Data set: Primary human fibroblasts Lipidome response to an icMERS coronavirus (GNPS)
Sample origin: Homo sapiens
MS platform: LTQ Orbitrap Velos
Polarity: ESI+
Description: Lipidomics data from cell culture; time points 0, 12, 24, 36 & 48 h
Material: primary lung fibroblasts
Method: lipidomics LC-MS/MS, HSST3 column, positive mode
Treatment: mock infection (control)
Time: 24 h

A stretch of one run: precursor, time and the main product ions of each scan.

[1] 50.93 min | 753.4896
BEGIN PEAKS
570.456 1.00
146.981 0.95
694.447 0.68
548.473 0.32
569.452 0.27
184.073 0.26
693.444 0.14
547.471 0.10
147.985 0.04
439.221 0.03
185.076 0.03
END PEAKS

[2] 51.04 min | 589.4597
BEGIN PEAKS
571.687 1.00
531.544 0.30
570.799 0.20
339.377 0.15
553.626 0.13
533.476 0.12
265.297 0.10
341.348 0.10
515.596 0.10
251.176 0.10
572.715 0.09
501.562 0.09
529.589 0.08
319.346 0.07
263.288 0.06
327.383 0.06
477.431 0.06
543.604 0.05
489.577 0.05
350.414 0.05
557.573 0.04
527.461 0.04
487.574 0.04
421.356 0.04
473.304 0.04
532.607 0.04
163.094 0.04
513.411 0.04
END PEAKS

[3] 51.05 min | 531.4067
BEGIN PEAKS
345.203 1.00
513.453 0.65
273.176 0.42
291.154 0.32
475.348 0.09
512.761 0.05
111.070 0.05
167.126 0.04
185.119 0.04
514.477 0.02
123.001 0.02
END PEAKS

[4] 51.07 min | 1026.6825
BEGIN PEAKS
1008.830 1.00
1009.802 0.69
522.706 0.14
283.312 0.13
227.270 0.12
864.724 0.12
520.896 0.08
265.308 0.07
683.794 0.07
255.209 0.06
797.751 0.05
521.715 0.05
807.786 0.05
477.919 0.05
801.362 0.05
987.543 0.05
896.752 0.04
992.105 0.04
903.615 0.03
450.290 0.03
846.731 0.03
701.615 0.03
994.845 0.03
298.301 0.03
765.710 0.03
915.036 0.03
483.397 0.03
807.135 0.03
END PEAKS

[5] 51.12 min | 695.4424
BEGIN PEAKS
184.073 1.00
363.171 0.63
419.233 0.48
221.153 0.42
185.076 0.35
186.077 0.25
639.379 0.13
475.296 0.12
583.316 0.10
695.442 0.09
193.158 0.07
555.322 0.06
527.256 0.05
307.108 0.04
611.385 0.03
187.081 0.03
137.096 0.03
146.982 0.02
591.359 0.02
179.142 0.02
309.278 0.02
END PEAKS

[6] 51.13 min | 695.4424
BEGIN PEAKS
647.555 1.00
639.481 0.80
475.361 0.38
419.319 0.31
184.055 0.16
677.625 0.12
363.244 0.09
583.406 0.08
621.492 0.08
185.046 0.06
611.623 0.04
593.506 0.04
336.281 0.03
661.711 0.03
570.678 0.03
186.077 0.03
565.419 0.03
337.294 0.03
640.475 0.02
537.428 0.02
648.522 0.02
554.614 0.02
676.640 0.02
END PEAKS

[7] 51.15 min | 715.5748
BEGIN PEAKS
184.026 1.00
655.526 0.24
697.626 0.18
656.531 0.16
531.528 0.03
184.936 0.03
END PEAKS

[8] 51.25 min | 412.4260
BEGIN PEAKS
394.426 1.00
338.359 0.14
301.156 0.12
395.401 0.12
300.323 0.10
366.407 0.06
370.408 0.03
352.364 0.03
368.455 0.02
END PEAKS

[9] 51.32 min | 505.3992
BEGIN PEAKS
487.527 1.00
488.558 0.11
449.473 0.10
445.516 0.10
469.517 0.09
473.491 0.07
459.511 0.07
393.329 0.06
496.737 0.06
361.389 0.05
417.305 0.05
250.298 0.05
432.359 0.04
281.149 0.04
221.183 0.04
283.174 0.03
282.289 0.03
431.510 0.03
405.653 0.03
477.307 0.02
411.499 0.02
399.242 0.02
343.363 0.02
448.829 0.02
135.109 0.02
463.820 0.02
211.072 0.02
END PEAKS

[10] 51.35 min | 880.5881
BEGIN PEAKS
862.700 1.00
287.071 0.44
793.622 0.35
184.138 0.31
863.602 0.26
822.875 0.23
603.743 0.21
625.599 0.21
283.320 0.17
577.482 0.17
817.040 0.15
617.642 0.15
848.854 0.14
767.583 0.14
845.888 0.13
694.429 0.12
709.643 0.12
794.793 0.12
844.770 0.10
607.568 0.10
804.824 0.09
568.003 0.09
818.806 0.09
589.767 0.08
627.851 0.08
653.623 0.08
554.397 0.08
354.350 0.08
END PEAKS

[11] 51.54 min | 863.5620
BEGIN PEAKS
678.664 1.00
577.650 0.50
845.753 0.41
732.678 0.30
831.722 0.24
846.834 0.19
603.773 0.18
581.461 0.14
778.723 0.12
287.101 0.11
731.697 0.10
677.699 0.07
309.353 0.06
691.742 0.06
523.416 0.06
652.739 0.06
805.879 0.06
844.872 0.06
787.891 0.06
651.611 0.06
831.097 0.06
681.487 0.06
803.725 0.06
184.132 0.05
521.693 0.05
339.416 0.04
787.050 0.04
804.748 0.04
END PEAKS

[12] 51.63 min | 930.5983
BEGIN PEAKS
912.714 1.00
913.847 0.90
898.613 0.52
309.310 0.32
484.401 0.31
323.306 0.28
621.595 0.25
870.835 0.25
577.622 0.23
286.964 0.22
760.994 0.21
872.804 0.19
297.319 0.18
897.399 0.17
854.667 0.16
788.473 0.15
605.586 0.15
704.942 0.14
881.770 0.14
911.986 0.14
776.758 0.13
900.717 0.13
856.575 0.13
845.688 0.13
651.761 0.13
310.270 0.12
625.589 0.12
470.457 0.11
END PEAKS

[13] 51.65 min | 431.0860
BEGIN PEAKS
361.025 1.00
343.015 0.52
431.086 0.27
149.045 0.21
359.028 0.18
360.029 0.14
98.984 0.08
342.017 0.08
341.017 0.08
151.041 0.08
167.055 0.06
202.131 0.05
201.127 0.04
150.043 0.03
208.952 0.03
225.042 0.03
326.983 0.03
227.039 0.03
169.052 0.02
END PEAKS

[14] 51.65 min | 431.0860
BEGIN PEAKS
343.078 1.00
342.121 0.22
341.129 0.18
343.742 0.05
361.069 0.03
320.996 0.03
END PEAKS

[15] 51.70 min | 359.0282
BEGIN PEAKS
121.100 1.00
149.133 0.99
265.026 0.92
165.179 0.76
191.180 0.72
189.874 0.70
292.779 0.68
100.015 0.63
274.717 0.61
106.888 0.60
237.127 0.57
138.817 0.54
173.202 0.54
END PEAKS

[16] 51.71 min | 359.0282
BEGIN PEAKS
341.366 1.00
342.335 0.21
327.190 0.17
219.251 0.17
191.215 0.14
257.218 0.12
331.310 0.11
314.080 0.10
269.154 0.10
231.155 0.09
313.270 0.09
344.938 0.09
246.220 0.09
317.257 0.09
123.068 0.07
203.123 0.07
274.344 0.07
323.214 0.06
301.114 0.06
343.115 0.06
205.234 0.06
300.096 0.06
213.042 0.06
145.039 0.05
229.218 0.05
217.075 0.04
251.171 0.04
265.282 0.04
END PEAKS

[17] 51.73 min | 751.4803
BEGIN PEAKS
705.557 1.00
647.546 0.19
610.582 0.11
704.866 0.06
184.030 0.04
END PEAKS

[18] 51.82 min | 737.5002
BEGIN PEAKS
679.557 1.00
639.531 0.57
552.594 0.55
678.614 0.45
596.573 0.31
719.706 0.29
551.699 0.10
677.509 0.09
184.143 0.08
718.694 0.07
681.586 0.07
661.642 0.05
720.586 0.04
680.445 0.04
705.733 0.04
647.635 0.04
595.704 0.04
650.523 0.03
691.672 0.03
482.420 0.03
702.684 0.03
674.795 0.03
483.555 0.02
255.294 0.02
597.455 0.02
663.609 0.02
449.419 0.02
618.709 0.02
END PEAKS

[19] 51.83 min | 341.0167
BEGIN PEAKS
341.017 1.00
324.986 0.34
95.086 0.02
97.101 0.01
285.278 0.01
109.101 0.01
91.057 0.01
326.964 0.01
END PEAKS

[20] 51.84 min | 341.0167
BEGIN PEAKS
325.080 1.00
285.355 0.17
323.377 0.10
326.072 0.09
95.116 0.05
137.150 0.04
97.113 0.04
265.193 0.04
239.153 0.03
123.121 0.03
135.136 0.02
213.118 0.02
299.367 0.02
121.092 0.02
281.272 0.02
END PEAKS

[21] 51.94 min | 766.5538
BEGIN PEAKS
625.573 1.00
679.524 1.00
184.061 0.42
749.631 0.34
748.852 0.33
581.659 0.20
579.661 0.16
708.755 0.11
647.590 0.11
372.373 0.10
720.646 0.10
747.996 0.10
626.379 0.07
373.424 0.07
580.720 0.07
690.696 0.06
707.582 0.06
578.756 0.05
680.149 0.04
255.182 0.04
668.681 0.04
706.656 0.03
496.346 0.03
608.672 0.03
498.472 0.02
732.622 0.02
731.581 0.02
623.792 0.02
END PEAKS

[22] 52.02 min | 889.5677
BEGIN PEAKS
629.624 1.00
628.657 0.35
627.636 0.23
857.731 0.16
758.763 0.11
603.714 0.10
871.717 0.08
630.245 0.04
344.364 0.03
757.768 0.03
END PEAKS

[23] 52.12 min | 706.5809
BEGIN PEAKS
184.073 1.00
185.076 0.28
186.077 0.22
125.000 0.03
187.081 0.03
END PEAKS

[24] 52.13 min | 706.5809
BEGIN PEAKS
184.098 1.00
185.055 0.30
186.024 0.23
688.746 0.15
687.707 0.09
187.077 0.03
END PEAKS

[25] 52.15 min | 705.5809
BEGIN PEAKS
184.073 1.00
185.076 0.26
186.077 0.10
124.999 0.02
END PEAKS

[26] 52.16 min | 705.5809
BEGIN PEAKS
184.062 1.00
185.022 0.28
687.689 0.12
686.673 0.09
186.008 0.07
END PEAKS

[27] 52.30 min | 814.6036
BEGIN PEAKS
629.654 1.00
283.272 0.26
628.729 0.24
627.687 0.20
184.043 0.16
673.628 0.14
755.672 0.13
796.835 0.07
797.810 0.04
756.677 0.03
630.533 0.03
716.715 0.02
END PEAKS

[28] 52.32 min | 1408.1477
BEGIN PEAKS
704.698 1.00
887.762 0.80
703.746 0.74
705.660 0.44
888.742 0.39
886.769 0.38
718.770 0.05
717.671 0.03
686.727 0.02
719.733 0.02
685.678 0.02
END PEAKS

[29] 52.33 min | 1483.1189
BEGIN PEAKS
963.697 1.00
780.638 0.80
703.648 0.47
794.645 0.09
964.427 0.03
717.695 0.03
END PEAKS

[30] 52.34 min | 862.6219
BEGIN PEAKS
844.720 1.00
520.575 0.38
731.650 0.16
538.536 0.10
677.670 0.10
730.666 0.03
845.774 0.03
END PEAKS

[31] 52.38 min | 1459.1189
BEGIN PEAKS
939.734 1.00
756.699 0.77
703.695 0.56
770.700 0.09
756.058 0.04
757.350 0.03
940.549 0.03
717.706 0.03
685.667 0.02
END PEAKS

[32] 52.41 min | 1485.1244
BEGIN PEAKS
184.073 1.00
185.076 0.11
125.000 0.11
98.984 0.04
186.077 0.02
END PEAKS

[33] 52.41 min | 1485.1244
BEGIN PEAKS
964.782 1.00
781.699 0.69
780.702 0.55
963.753 0.54
704.714 0.44
703.694 0.41
965.761 0.41
782.670 0.25
705.718 0.13
795.731 0.08
794.713 0.05
718.808 0.03
796.788 0.03
966.558 0.03
717.806 0.02
END PEAKS

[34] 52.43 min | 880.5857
BEGIN PEAKS
183.998 1.00
862.695 0.17
625.556 0.11
309.331 0.11
310.284 0.09
863.601 0.07
820.655 0.06
552.521 0.05
568.375 0.05
822.773 0.04
550.565 0.04
227.233 0.04
821.480 0.04
311.272 0.03
614.562 0.03
570.389 0.03
228.176 0.03
577.130 0.03
697.690 0.02
786.963 0.02
784.653 0.02
695.782 0.02
762.911 0.02
END PEAKS

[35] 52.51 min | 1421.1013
BEGIN PEAKS
901.730 1.00
718.686 0.74
703.710 0.58
732.679 0.07
717.904 0.06
719.302 0.03
END PEAKS

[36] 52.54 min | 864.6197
BEGIN PEAKS
679.783 1.00
846.721 0.97
806.672 0.42
522.702 0.41
540.768 0.16
521.627 0.13
847.766 0.12
539.655 0.09
520.777 0.08
834.911 0.08
733.717 0.05
309.298 0.05
829.831 0.05
543.494 0.05
766.692 0.05
678.806 0.04
726.837 0.04
719.688 0.04
677.788 0.04
538.705 0.04
317.116 0.04
702.028 0.03
832.713 0.03
184.185 0.03
307.360 0.03
829.210 0.03
640.889 0.03
630.774 0.03
END PEAKS

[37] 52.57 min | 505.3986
BEGIN PEAKS
487.488 1.00
475.546 0.21
449.300 0.12
445.526 0.11
469.499 0.08
459.558 0.08
497.028 0.07
488.688 0.06
431.459 0.05
417.203 0.05
283.126 0.05
447.459 0.04
416.500 0.03
281.246 0.03
379.382 0.03
393.363 0.03
263.255 0.03
403.334 0.03
293.269 0.02
389.672 0.02
333.385 0.02
267.331 0.02
474.683 0.02
262.270 0.02
179.173 0.02
END PEAKS

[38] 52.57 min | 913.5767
BEGIN PEAKS
369.278 1.00
184.073 0.82
653.549 0.54
341.304 0.50
313.252 0.47
295.241 0.19
387.287 0.11
185.132 0.08
201.163 0.06
199.146 0.06
171.116 0.06
109.101 0.06
145.101 0.05
335.073 0.05
185.077 0.05
213.162 0.05
329.246 0.05
227.175 0.05
215.178 0.04
95.086 0.04
119.085 0.04
310.081 0.04
118.085 0.04
131.085 0.04
627.532 0.04
157.101 0.04
236.171 0.04
96.978 0.04
END PEAKS

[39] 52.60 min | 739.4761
BEGIN PEAKS
598.617 1.00
597.757 0.11
184.039 0.10
722.260 0.06
599.329 0.05
647.660 0.03
END PEAKS

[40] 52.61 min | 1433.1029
BEGIN PEAKS
913.711 1.00
730.648 0.83
703.655 0.56
744.756 0.09
912.771 0.04
717.724 0.03
685.595 0.02
END PEAKS

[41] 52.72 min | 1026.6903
BEGIN PEAKS
540.668 1.00
864.691 0.63
702.805 0.30
522.732 0.27
1008.975 0.20
994.939 0.09
1009.927 0.07
702.023 0.06
969.055 0.04
966.754 0.04
841.752 0.04
623.667 0.03
603.639 0.03
862.688 0.03
925.650 0.03
401.487 0.03
629.834 0.03
418.321 0.02
807.791 0.02
771.480 0.02
961.542 0.02
END PEAKS

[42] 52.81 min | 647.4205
BEGIN PEAKS
591.359 1.00
647.421 0.95
535.296 0.53
479.234 0.07
END PEAKS

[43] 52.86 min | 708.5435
BEGIN PEAKS
184.073 1.00
185.076 0.25
186.077 0.11
125.000 0.03
END PEAKS

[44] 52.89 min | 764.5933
BEGIN PEAKS
623.630 1.00
184.064 0.44
579.665 0.40
706.679 0.11
578.670 0.07
577.624 0.05
624.467 0.02
746.828 0.02
END PEAKS

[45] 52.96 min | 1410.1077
BEGIN PEAKS
889.715 1.00
706.700 0.83
890.750 0.81
703.688 0.66
707.674 0.54
704.718 0.48
720.700 0.09
721.714 0.06
717.784 0.04
718.798 0.04
705.693 0.03
887.879 0.03
1351.275 0.03
830.735 0.02
END PEAKS

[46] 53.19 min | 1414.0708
BEGIN PEAKS
707.654 1.00
706.689 0.67
708.650 0.32
721.680 0.13
720.686 0.09
890.765 0.07
722.732 0.05
889.803 0.04
1354.214 0.03
1355.311 0.03
891.720 0.02
END PEAKS

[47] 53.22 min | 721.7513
BEGIN PEAKS
184.073 1.00
185.076 0.23
186.077 0.18
386.276 0.05
198.088 0.03
385.273 0.03
187.080 0.02
END PEAKS

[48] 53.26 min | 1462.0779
BEGIN PEAKS
756.697 1.00
706.669 0.80
770.740 0.13
720.674 0.12
889.718 0.06
939.721 0.06
1403.282 0.06
707.692 0.03
757.777 0.02
744.777 0.02
730.749 0.02
END PEAKS

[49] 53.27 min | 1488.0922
BEGIN PEAKS
782.698 1.00
706.654 0.88
781.729 0.22
707.651 0.16
796.733 0.15
720.646 0.13
780.733 0.12
744.690 0.09
756.692 0.08
965.740 0.07
1429.293 0.06
889.741 0.06
757.692 0.05
732.708 0.05
708.672 0.03
730.682 0.03
783.752 0.03
721.688 0.03
731.677 0.03
795.781 0.02
END PEAKS

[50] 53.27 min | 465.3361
BEGIN PEAKS
351.203 1.00
352.209 0.96
465.338 0.88
350.199 0.26
353.212 0.16
252.084 0.12
251.081 0.10
239.081 0.06
446.324 0.06
240.085 0.05
END PEAKS

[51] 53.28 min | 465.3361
BEGIN PEAKS
352.348 1.00
351.394 0.84
350.388 0.19
446.520 0.12
353.301 0.08
END PEAKS
